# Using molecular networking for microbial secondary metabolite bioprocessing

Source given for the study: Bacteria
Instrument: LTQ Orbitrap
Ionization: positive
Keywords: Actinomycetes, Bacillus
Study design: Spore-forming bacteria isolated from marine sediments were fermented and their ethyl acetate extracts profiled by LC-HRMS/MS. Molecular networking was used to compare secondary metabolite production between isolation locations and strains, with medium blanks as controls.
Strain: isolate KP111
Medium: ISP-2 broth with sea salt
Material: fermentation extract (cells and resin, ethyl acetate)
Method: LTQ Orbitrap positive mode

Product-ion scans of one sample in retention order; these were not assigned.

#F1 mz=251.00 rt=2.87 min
[98.984, 78 | 119.916, 1 | 126.085, 1 | 174.992, 100 | 193.003, 2 | 198.988, 2 | 204.141, 2 | 204.225, 11 | 209.949, 1 | 237.186, 1]

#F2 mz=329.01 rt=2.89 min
[98.984, 16 | 174.992, 35 | 176.989, 16 | 204.227, 5 | 251.000, 55 | 252.003, 7 | 252.997, 100 | 253.173, 1 | 273.818, 6 | 284.078, 1]

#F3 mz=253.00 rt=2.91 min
[75.993, 3 | 98.984, 100 | 156.995, 3 | 174.992, 68 | 175.995, 4 | 176.819, 3 | 176.989, 62 | 198.983, 4 | 204.228, 20 | 207.794, 3]

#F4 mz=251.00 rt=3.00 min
[98.984, 80 | 99.027, 2 | 111.928, 1 | 161.175, 2 | 174.992, 100 | 193.003, 2 | 198.982, 2 | 204.143, 2 | 204.228, 12 | 216.953, 2]

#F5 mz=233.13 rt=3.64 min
[63.060, 7 | 82.027, 7 | 88.916, 8 | 136.076, 86 | 157.024, 7 | 188.107, 100 | 198.973, 15 | 204.144, 9 | 204.228, 53 | 205.133, 13]

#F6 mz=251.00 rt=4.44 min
[61.013, 1 | 71.958, 1 | 94.108, 2 | 98.984, 69 | 142.979, 1 | 157.947, 1 | 164.972, 2 | 174.992, 100 | 198.964, 2 | 204.229, 11]

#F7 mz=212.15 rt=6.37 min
[70.066, 13 | 86.097, 25 | 127.087, 5 | 138.128, 16 | 155.155, 13 | 166.123, 6 | 167.155, 6 | 183.150, 100 | 194.118, 24 | 212.148, 62]

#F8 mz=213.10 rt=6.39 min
[70.066, 10 | 86.097, 9 | 87.100, 9 | 139.132, 14 | 156.158, 10 | 167.127, 6 | 168.158, 6 | 183.150, 11 | 184.153, 100 | 213.103, 50]

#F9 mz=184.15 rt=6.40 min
[109.889, 1 | 127.087, 8 | 128.091, 12 | 138.128, 27 | 139.132, 100 | 155.155, 15 | 156.158, 68 | 161.152, 1 | 161.182, 1 | 166.143, 2]

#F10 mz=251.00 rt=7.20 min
[71.043, 2 | 98.984, 70 | 161.178, 2 | 174.992, 100 | 198.987, 3 | 204.150, 3 | 204.234, 12 | 216.019, 2 | 225.077, 2 | 230.849, 2]

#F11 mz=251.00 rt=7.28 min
[58.021, 2 | 58.986, 1 | 98.984, 66 | 109.131, 2 | 174.992, 100 | 197.159, 2 | 200.022, 2 | 204.147, 2 | 204.230, 11 | 233.113, 1]

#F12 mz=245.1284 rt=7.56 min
[70.065, 5 | 120.081, 72 | 121.084, 2 | 131.049, 4 | 172.112, 1 | 200.107, 4 | 204.232, 2 | 217.133, 100 | 218.137, 3 | 228.102, 2]

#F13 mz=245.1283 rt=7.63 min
[70.065, 5 | 120.081, 71 | 131.049, 4 | 172.112, 1 | 200.107, 4 | 204.233, 2 | 216.809, 1 | 217.133, 100 | 217.272, 1 | 228.102, 2]

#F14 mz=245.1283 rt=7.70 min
[70.065, 5 | 120.081, 72 | 131.049, 4 | 172.112, 1 | 200.107, 4 | 204.233, 2 | 216.809, 1 | 217.133, 100 | 217.272, 1 | 228.102, 2]

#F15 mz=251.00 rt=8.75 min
[94.101, 2 | 98.984, 71 | 121.150, 2 | 174.992, 100 | 175.228, 2 | 198.990, 3 | 202.830, 2 | 204.148, 2 | 204.233, 13 | 226.789, 2]

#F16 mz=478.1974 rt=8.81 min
[204.234, 4 | 255.112, 1 | 272.336, 1 | 273.123, 3 | 273.817, 1 | 442.175, 19 | 443.179, 5 | 460.186, 100 | 461.190, 26]

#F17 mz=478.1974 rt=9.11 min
[160.076, 1 | 204.234, 1 | 255.113, 3 | 273.123, 8 | 432.191, 3 | 442.176, 27 | 443.179, 4 | 460.186, 100 | 461.190, 14]

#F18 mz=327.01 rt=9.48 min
[98.984, 7 | 174.992, 29 | 181.134, 64 | 182.137, 6 | 204.235, 4 | 251.000, 100 | 251.173, 1 | 273.818, 6 | 298.191, 5 | 309.227, 1]

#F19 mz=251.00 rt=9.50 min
[98.984, 74 | 117.886, 2 | 161.182, 2 | 166.935, 2 | 174.992, 100 | 188.855, 2 | 193.002, 3 | 198.991, 2 | 204.238, 14 | 236.071, 3]

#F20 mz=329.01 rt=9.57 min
[98.984, 15 | 174.992, 34 | 176.989, 16 | 182.137, 3 | 204.236, 6 | 251.000, 53 | 252.004, 9 | 252.997, 100 | 273.818, 8 | 305.071, 6]

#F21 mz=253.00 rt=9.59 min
[98.984, 100 | 140.011, 4 | 161.179, 4 | 174.992, 66 | 175.996, 7 | 176.989, 64 | 204.151, 5 | 204.236, 27 | 236.070, 7 | 238.227, 4]

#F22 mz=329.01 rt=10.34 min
[98.984, 14 | 174.992, 36 | 176.989, 15 | 204.152, 1 | 204.236, 6 | 251.000, 50 | 252.003, 7 | 252.997, 100 | 273.818, 7 | 310.107, 2]

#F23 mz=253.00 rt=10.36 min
[98.984, 100 | 100.101, 3 | 133.839, 3 | 144.870, 3 | 161.180, 3 | 174.992, 60 | 176.989, 58 | 198.987, 4 | 204.150, 4 | 204.235, 24]

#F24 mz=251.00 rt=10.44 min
[98.984, 78 | 105.972, 2 | 134.969, 2 | 140.010, 2 | 154.134, 2 | 174.992, 100 | 177.815, 2 | 193.001, 2 | 198.995, 2 | 204.236, 15]

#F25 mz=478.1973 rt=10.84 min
[204.234, 3 | 227.118, 9 | 255.113, 13 | 273.123, 37 | 274.127, 4 | 432.192, 4 | 442.176, 47 | 443.179, 11 | 460.186, 100 | 461.190, 22]

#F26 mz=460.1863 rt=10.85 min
[160.076, 4 | 204.238, 8 | 227.118, 4 | 255.113, 11 | 272.288, 2 | 273.123, 8 | 414.181, 5 | 432.192, 12 | 442.176, 100 | 443.179, 24]

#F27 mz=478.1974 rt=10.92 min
[204.239, 21 | 255.113, 9 | 264.104, 5 | 273.124, 31 | 273.818, 25 | 284.078, 5 | 442.176, 30 | 443.180, 9 | 460.187, 100 | 461.190, 22]

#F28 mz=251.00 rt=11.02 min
[98.984, 83 | 111.949, 2 | 161.195, 2 | 174.992, 100 | 193.001, 2 | 199.006, 3 | 204.152, 4 | 204.237, 14 | 213.033, 2 | 218.935, 2]

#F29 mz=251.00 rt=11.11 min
[92.902, 2 | 98.984, 75 | 133.961, 2 | 144.818, 2 | 174.992, 100 | 199.011, 3 | 204.150, 2 | 204.235, 14 | 213.809, 2 | 221.112, 2]

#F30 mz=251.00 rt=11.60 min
[66.018, 2 | 98.984, 82 | 99.027, 2 | 101.853, 2 | 174.992, 100 | 198.999, 3 | 204.147, 3 | 204.221, 3 | 204.232, 16 | 224.845, 2]

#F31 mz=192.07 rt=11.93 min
[101.855, 2 | 110.890, 2 | 115.075, 2 | 118.085, 2 | 134.942, 2 | 146.060, 100 | 155.989, 2 | 161.197, 3 | 168.860, 2 | 174.055, 76]

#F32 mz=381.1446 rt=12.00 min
[146.060, 50 | 172.076, 17 | 174.055, 31 | 190.086, 28 | 192.065, 100 | 273.818, 7 | 291.113, 19 | 333.123, 12 | 345.123, 40 | 363.133, 11]

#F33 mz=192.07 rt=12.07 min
[83.956, 1 | 97.945, 1 | 134.863, 1 | 146.060, 100 | 147.847, 1 | 156.127, 2 | 161.810, 1 | 162.059, 1 | 174.055, 81 | 183.070, 1]

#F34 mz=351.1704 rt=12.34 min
[130.065, 11 | 172.076, 19 | 190.086, 100 | 204.102, 60 | 204.233, 11 | 216.102, 10 | 234.112, 45 | 273.818, 14 | 332.092, 10 | 333.123, 3]

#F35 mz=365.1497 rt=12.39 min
[130.065, 3 | 160.076, 3 | 172.076, 11 | 190.086, 26 | 202.086, 4 | 218.081, 100 | 248.091, 28 | 273.818, 3 | 328.096, 4 | 346.107, 6]

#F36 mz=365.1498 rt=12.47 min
[130.065, 4 | 172.076, 13 | 190.086, 32 | 202.086, 4 | 204.235, 2 | 218.081, 100 | 248.092, 27 | 273.818, 2 | 328.096, 2 | 346.107, 3]

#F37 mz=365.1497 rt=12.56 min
[130.065, 4 | 172.076, 12 | 190.086, 32 | 202.086, 3 | 204.234, 3 | 218.081, 100 | 248.092, 29 | 328.096, 5 | 346.020, 3 | 346.107, 8]

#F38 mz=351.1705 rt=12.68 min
[130.065, 11 | 144.081, 1 | 172.076, 22 | 190.086, 100 | 190.200, 1 | 204.102, 35 | 204.234, 3 | 216.102, 6 | 234.112, 29 | 273.818, 4]

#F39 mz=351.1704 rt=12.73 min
[118.065, 1 | 130.065, 12 | 172.076, 21 | 190.086, 100 | 190.200, 1 | 204.102, 35 | 204.234, 2 | 216.102, 5 | 234.112, 28 | 273.818, 3]

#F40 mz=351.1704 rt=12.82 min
[130.065, 11 | 144.081, 1 | 160.076, 1 | 172.076, 21 | 190.086, 100 | 204.102, 29 | 204.234, 2 | 216.102, 5 | 234.112, 22 | 273.818, 3]

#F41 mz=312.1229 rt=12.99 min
[132.081, 1 | 137.060, 1 | 160.076, 35 | 178.086, 40 | 204.235, 2 | 273.818, 2 | 293.211, 4 | 294.112, 100 | 294.212, 1 | 294.333, 1]

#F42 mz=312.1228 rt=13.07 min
[132.081, 1 | 160.076, 34 | 178.086, 40 | 204.237, 1 | 273.818, 1 | 276.102, 1 | 294.112, 100 | 294.331, 1]

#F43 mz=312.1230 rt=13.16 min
[160.076, 31 | 178.086, 39 | 204.236, 3 | 266.128, 2 | 273.818, 3 | 275.201, 2 | 276.102, 1 | 293.211, 3 | 294.112, 100 | 294.333, 1]

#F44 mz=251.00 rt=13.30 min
[98.984, 73 | 174.992, 100 | 186.040, 2 | 193.008, 2 | 199.006, 3 | 199.037, 2 | 204.152, 3 | 204.237, 15 | 215.851, 2 | 224.245, 2]

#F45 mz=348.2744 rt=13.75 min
[109.101, 5 | 149.132, 6 | 155.106, 29 | 159.116, 4 | 173.116, 28 | 177.126, 6 | 213.147, 100 | 277.215, 14 | 295.225, 63 | 313.235, 9]

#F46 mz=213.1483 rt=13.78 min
[67.054, 7 | 81.069, 14 | 93.069, 7 | 133.100, 16 | 135.116, 29 | 149.131, 100 | 159.116, 60 | 177.126, 86 | 204.231, 7 | 213.147, 73]

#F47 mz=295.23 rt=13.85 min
[151.112, 2 | 179.143, 2 | 204.149, 2 | 204.234, 11 | 211.171, 2 | 241.194, 2 | 251.853, 2 | 259.205, 4 | 273.818, 13 | 277.216, 100]

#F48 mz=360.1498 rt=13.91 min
[204.233, 6 | 243.091, 100 | 244.095, 14 | 273.818, 7 | 333.138, 15 | 343.122, 100 | 344.127, 22 | 345.125, 21 | 358.134, 13 | 360.149, 13]

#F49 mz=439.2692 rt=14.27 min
[204.151, 6 | 204.236, 26 | 231.211, 7 | 241.195, 100 | 251.837, 5 | 259.206, 57 | 273.818, 34 | 277.217, 23 | 284.078, 6 | 328.930, 4]

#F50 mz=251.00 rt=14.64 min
[98.984, 75 | 132.078, 2 | 152.048, 2 | 161.181, 3 | 174.992, 100 | 198.984, 2 | 204.149, 3 | 204.234, 17 | 212.781, 2 | 215.053, 2]

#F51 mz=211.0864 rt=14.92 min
[161.185, 5 | 169.076, 100 | 170.079, 22 | 183.149, 21 | 185.071, 24 | 194.079, 42 | 194.118, 4 | 198.994, 5 | 204.236, 25 | 211.087, 72]

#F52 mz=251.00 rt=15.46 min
[96.004, 2 | 98.984, 75 | 158.042, 3 | 161.185, 3 | 174.992, 100 | 198.994, 3 | 204.149, 3 | 204.234, 18 | 204.879, 2 | 211.107, 2]

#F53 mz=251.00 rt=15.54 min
[98.984, 79 | 103.852, 2 | 174.992, 100 | 198.996, 4 | 204.152, 3 | 204.236, 18 | 216.018, 3 | 236.053, 2 | 242.955, 2 | 244.250, 2]

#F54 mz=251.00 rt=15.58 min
[98.984, 79 | 110.105, 2 | 116.996, 2 | 161.187, 3 | 174.992, 100 | 179.836, 2 | 198.997, 4 | 202.826, 2 | 204.152, 3 | 204.237, 18]

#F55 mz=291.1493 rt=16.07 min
[130.065, 50 | 132.081, 2 | 174.091, 100 | 174.191, 1 | 204.231, 2 | 226.963, 3 | 259.123, 2 | 273.188, 16 | 273.818, 3]

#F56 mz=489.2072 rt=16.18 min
[204.232, 1 | 255.092, 10 | 256.095, 1 | 257.108, 2 | 273.818, 2 | 372.149, 100 | 373.153, 25 | 396.150, 2 | 415.263, 2 | 471.290, 4]

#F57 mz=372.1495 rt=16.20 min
[204.236, 3 | 255.092, 100 | 256.094, 12 | 273.818, 3 | 280.099, 10 | 345.138, 6 | 355.123, 6 | 356.130, 6 | 370.134, 2 | 372.149, 3]

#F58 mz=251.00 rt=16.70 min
[98.984, 71 | 111.938, 2 | 116.995, 3 | 138.957, 2 | 153.031, 3 | 161.190, 3 | 174.992, 100 | 198.999, 3 | 204.238, 18 | 248.762, 2]

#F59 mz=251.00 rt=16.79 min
[98.984, 71 | 111.936, 3 | 126.903, 3 | 154.198, 2 | 161.188, 3 | 174.992, 100 | 198.999, 3 | 204.155, 4 | 204.210, 2 | 204.240, 17]

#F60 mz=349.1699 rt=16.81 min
[204.238, 9 | 232.112, 21 | 243.091, 25 | 273.818, 13 | 317.120, 7 | 319.122, 7 | 320.131, 26 | 322.159, 11 | 332.143, 100 | 333.146, 28]

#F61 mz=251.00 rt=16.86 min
[60.903, 2 | 81.102, 2 | 98.984, 67 | 134.988, 2 | 161.187, 2 | 174.992, 100 | 198.996, 3 | 204.154, 2 | 204.239, 17 | 241.941, 2]

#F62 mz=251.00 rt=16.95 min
[98.984, 70 | 130.138, 2 | 147.143, 2 | 161.191, 3 | 167.190, 2 | 174.992, 100 | 193.002, 3 | 199.001, 2 | 204.239, 17 | 210.844, 2]

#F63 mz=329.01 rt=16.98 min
[98.984, 14 | 174.992, 29 | 176.989, 15 | 204.236, 8 | 251.000, 58 | 252.003, 6 | 252.997, 100 | 273.818, 10 | 284.077, 2 | 311.222, 2]

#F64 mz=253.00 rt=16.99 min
[98.984, 100 | 114.081, 4 | 172.104, 4 | 174.992, 71 | 175.997, 6 | 176.989, 68 | 198.998, 7 | 203.893, 5 | 204.154, 10 | 204.238, 36]

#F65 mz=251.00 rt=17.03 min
[62.037, 2 | 98.984, 78 | 102.100, 2 | 161.177, 2 | 174.992, 100 | 204.156, 3 | 204.231, 3 | 204.240, 17 | 219.036, 2 | 230.899, 2]

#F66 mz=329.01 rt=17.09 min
[98.984, 15 | 174.992, 31 | 176.989, 18 | 204.240, 9 | 251.000, 56 | 252.004, 7 | 252.997, 100 | 273.818, 11 | 284.078, 2 | 311.223, 3]

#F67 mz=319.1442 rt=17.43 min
[130.065, 100 | 151.935, 3 | 204.156, 4 | 204.240, 19 | 237.850, 3 | 259.913, 2 | 264.104, 4 | 269.145, 2 | 273.818, 25 | 284.078, 5]

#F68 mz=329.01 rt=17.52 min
[98.984, 12 | 174.992, 32 | 176.989, 15 | 204.239, 7 | 251.000, 52 | 252.003, 7 | 252.997, 100 | 284.078, 2 | 284.130, 2 | 311.221, 2]

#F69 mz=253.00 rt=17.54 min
[98.984, 100 | 153.133, 5 | 161.198, 6 | 174.992, 71 | 176.989, 74 | 199.018, 5 | 203.956, 5 | 204.155, 8 | 204.240, 34 | 239.818, 5]

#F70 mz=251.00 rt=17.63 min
[55.999, 2 | 74.016, 2 | 88.897, 2 | 98.984, 72 | 174.992, 100 | 204.157, 3 | 204.242, 15 | 216.019, 2 | 228.957, 2 | 244.943, 2]

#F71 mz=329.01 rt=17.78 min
[98.984, 17 | 174.992, 37 | 175.995, 1 | 176.989, 17 | 204.239, 2 | 251.000, 55 | 252.003, 8 | 252.997, 100 | 253.173, 1 | 273.818, 2]

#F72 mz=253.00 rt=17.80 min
[98.984, 100 | 116.995, 3 | 140.011, 2 | 161.202, 2 | 174.992, 64 | 175.995, 4 | 176.989, 68 | 199.014, 1 | 204.240, 6 | 218.016, 1]

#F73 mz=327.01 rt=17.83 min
[98.984, 11 | 174.992, 35 | 204.242, 1 | 251.000, 100 | 251.174, 1 | 273.818, 1]

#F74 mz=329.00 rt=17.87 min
[98.984, 19 | 174.992, 40 | 175.995, 1 | 176.989, 19 | 204.241, 1 | 251.000, 54 | 252.003, 6 | 252.997, 100 | 253.172, 1 | 273.817, 2]

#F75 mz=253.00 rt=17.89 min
[98.984, 100 | 99.028, 1 | 116.995, 1 | 140.011, 1 | 174.992, 67 | 175.995, 3 | 176.989, 74 | 193.002, 2 | 204.242, 5 | 218.016, 1]

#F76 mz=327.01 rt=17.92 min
[98.984, 10 | 174.992, 35 | 204.241, 1 | 251.000, 100 | 251.173, 1 | 273.818, 2]

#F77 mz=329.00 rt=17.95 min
[98.984, 17 | 174.992, 37 | 175.995, 2 | 176.989, 18 | 204.237, 2 | 251.000, 56 | 252.003, 9 | 252.997, 100 | 253.173, 1 | 273.818, 3]

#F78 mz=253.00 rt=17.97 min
[98.984, 100 | 100.989, 2 | 116.995, 4 | 174.992, 70 | 175.995, 6 | 176.989, 70 | 199.014, 1 | 204.237, 8 | 218.016, 2 | 247.941, 1]

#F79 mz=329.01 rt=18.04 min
[98.984, 17 | 174.992, 35 | 175.995, 1 | 176.989, 17 | 204.236, 3 | 251.000, 54 | 252.003, 7 | 252.997, 100 | 253.172, 1 | 273.818, 3]

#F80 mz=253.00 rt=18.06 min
[98.984, 100 | 116.995, 2 | 161.205, 2 | 174.992, 70 | 175.996, 4 | 176.989, 67 | 193.002, 2 | 199.019, 2 | 204.150, 2 | 204.235, 11]

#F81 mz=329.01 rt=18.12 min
[98.984, 14 | 174.992, 33 | 176.989, 15 | 204.239, 4 | 251.000, 55 | 252.003, 8 | 252.997, 100 | 253.171, 2 | 273.818, 6 | 311.118, 3]

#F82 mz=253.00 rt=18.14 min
[80.903, 3 | 98.984, 100 | 140.098, 3 | 174.992, 63 | 175.996, 4 | 176.989, 66 | 182.141, 3 | 199.016, 3 | 204.151, 4 | 204.235, 20]

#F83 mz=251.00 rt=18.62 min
[98.984, 88 | 161.199, 3 | 164.049, 2 | 174.074, 2 | 174.992, 100 | 200.053, 2 | 204.155, 3 | 204.240, 17 | 211.843, 3 | 246.803, 3]

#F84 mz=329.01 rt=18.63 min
[98.984, 14 | 174.992, 33 | 176.989, 17 | 204.155, 2 | 204.239, 8 | 251.000, 57 | 252.003, 7 | 252.997, 100 | 273.818, 11 | 284.078, 2]

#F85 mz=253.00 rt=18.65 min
[98.984, 100 | 161.197, 8 | 174.992, 72 | 175.995, 7 | 176.989, 73 | 199.010, 5 | 201.224, 5 | 204.154, 5 | 204.239, 36 | 221.750, 5]

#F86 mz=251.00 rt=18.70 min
[76.895, 2 | 81.045, 2 | 98.984, 76 | 139.968, 3 | 174.992, 100 | 193.003, 3 | 203.829, 3 | 204.240, 19 | 209.102, 2 | 238.121, 2]

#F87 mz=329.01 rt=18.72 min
[98.984, 15 | 174.992, 34 | 176.989, 17 | 204.152, 2 | 204.237, 8 | 251.000, 54 | 252.004, 7 | 252.997, 100 | 273.818, 11 | 284.078, 2]

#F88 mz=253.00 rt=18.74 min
[98.984, 100 | 161.203, 6 | 163.967, 5 | 174.992, 66 | 175.996, 6 | 176.989, 68 | 199.016, 5 | 204.150, 6 | 204.235, 30 | 204.242, 5]

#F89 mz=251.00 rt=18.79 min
[98.984, 81 | 109.115, 3 | 119.934, 3 | 137.879, 3 | 161.200, 3 | 174.992, 100 | 199.011, 3 | 204.152, 3 | 204.237, 20 | 223.076, 3]

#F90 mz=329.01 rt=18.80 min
[98.984, 14 | 174.992, 30 | 176.989, 14 | 204.156, 2 | 204.241, 8 | 251.000, 52 | 252.003, 9 | 252.997, 100 | 264.105, 2 | 273.818, 10]

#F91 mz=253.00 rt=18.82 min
[98.984, 100 | 112.901, 5 | 139.970, 5 | 174.992, 65 | 176.989, 70 | 199.005, 4 | 204.157, 5 | 204.241, 35 | 216.956, 4 | 240.815, 5]

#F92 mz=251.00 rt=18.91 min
[70.894, 3 | 84.099, 3 | 98.984, 74 | 174.992, 100 | 193.003, 3 | 198.777, 3 | 199.004, 3 | 204.157, 3 | 204.242, 19 | 207.164, 3]

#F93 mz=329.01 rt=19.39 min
[98.984, 14 | 174.992, 32 | 176.989, 15 | 204.154, 2 | 204.239, 9 | 251.000, 50 | 252.003, 8 | 252.997, 100 | 273.818, 11 | 284.078, 2]

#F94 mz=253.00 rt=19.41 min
[98.984, 100 | 117.109, 5 | 125.004, 6 | 174.992, 77 | 176.989, 56 | 197.812, 6 | 199.012, 9 | 204.155, 9 | 204.240, 36 | 209.248, 5]

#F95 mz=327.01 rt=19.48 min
[98.984, 8 | 174.992, 30 | 204.239, 5 | 251.000, 100 | 251.172, 1 | 251.874, 1 | 273.818, 7 | 280.144, 24 | 281.148, 4 | 284.078, 1]

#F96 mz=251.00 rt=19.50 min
[98.984, 79 | 111.943, 3 | 135.906, 2 | 140.138, 2 | 161.198, 3 | 174.992, 100 | 199.009, 3 | 204.155, 4 | 204.240, 20 | 206.091, 3]

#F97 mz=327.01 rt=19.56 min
[98.984, 9 | 174.992, 30 | 204.243, 6 | 251.000, 100 | 251.174, 1 | 271.761, 2 | 272.053, 1 | 273.818, 1 | 280.144, 24 | 281.148, 4]

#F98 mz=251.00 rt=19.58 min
[82.877, 2 | 98.984, 74 | 114.109, 3 | 161.197, 3 | 174.992, 100 | 180.021, 2 | 199.011, 3 | 203.101, 2 | 204.156, 3 | 204.241, 19]

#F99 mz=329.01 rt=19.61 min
[98.984, 11 | 174.992, 31 | 176.989, 15 | 204.239, 8 | 251.000, 55 | 252.003, 6 | 252.997, 100 | 268.263, 11 | 273.808, 3 | 273.821, 9]

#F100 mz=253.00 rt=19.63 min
[96.921, 4 | 98.984, 100 | 161.202, 5 | 174.992, 71 | 176.989, 63 | 199.017, 8 | 204.156, 7 | 204.240, 35 | 220.032, 5 | 226.999, 5]
